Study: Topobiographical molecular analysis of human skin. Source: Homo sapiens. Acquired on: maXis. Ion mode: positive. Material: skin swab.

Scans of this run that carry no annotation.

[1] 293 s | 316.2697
**big peaks (above 40% of base peak)** 149.057
**mid-size peaks (10-40%)** 150.061 105.031
**small peaks (below 10%)** 280.261 218.069 178.092 155.102 151.110 121.098 106.034

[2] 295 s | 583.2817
**big peaks (above 40% of base peak)** 581.331 245.140
**mid-size peaks (10-40%)** 573.881 568.317 409.231 368.130 198.144 193.066 173.126 125.099

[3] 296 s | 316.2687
**big peaks (above 40% of base peak)** 149.058
**mid-size peaks (10-40%)** 298.271 280.266 177.091 150.061 105.032
**small peaks (below 10%)** 235.069 229.116 178.089 107.047

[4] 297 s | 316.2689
**big peaks (above 40% of base peak)** 149.058
**mid-size peaks (10-40%)** 298.271 280.262 177.090 105.033
**small peaks (below 10%)** 299.277 281.251 245.222 150.061 106.034

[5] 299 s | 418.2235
**big peaks (above 40% of base peak)** 401.216 201.110
**mid-size peaks (10-40%)** 403.222 402.218 329.159 311.145 149.018 129.052 127.150 111.041

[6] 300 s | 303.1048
**big peaks (above 40% of base peak)** 283.133 283.036 269.166 269.016 267.167 260.094 243.059 225.109 223.112 133.100

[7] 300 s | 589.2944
**big peaks (above 40% of base peak)** 571.308 553.299 415.229 401.215 227.126
**mid-size peaks (10-40%)** 554.298 416.234 397.221 383.204 213.110

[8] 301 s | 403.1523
**big peaks (above 40% of base peak)** 401.225
**mid-size peaks (10-40%)** 345.247 327.178 317.179 305.129 288.066 242.089 240.129 195.105 163.113

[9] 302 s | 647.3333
**big peaks (above 40% of base peak)** 337.103
**mid-size peaks (10-40%)** 645.365 560.566 366.144 365.135 347.173 338.102 303.116 227.124 150.060

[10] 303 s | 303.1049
**big peaks (above 40% of base peak)** 287.196 263.072 249.197 217.104 212.112 205.003 203.066 179.145 177.093 130.060

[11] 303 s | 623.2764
**big peaks (above 40% of base peak)** 621.387 609.328 585.412 365.135 338.249 307.150 235.146 227.165 151.113 145.098

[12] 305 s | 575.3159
**big peaks (above 40% of base peak)** 557.330 415.230 388.237 387.235 369.225 227.124
**mid-size peaks (10-40%)** 558.334 539.319 337.100 125.094
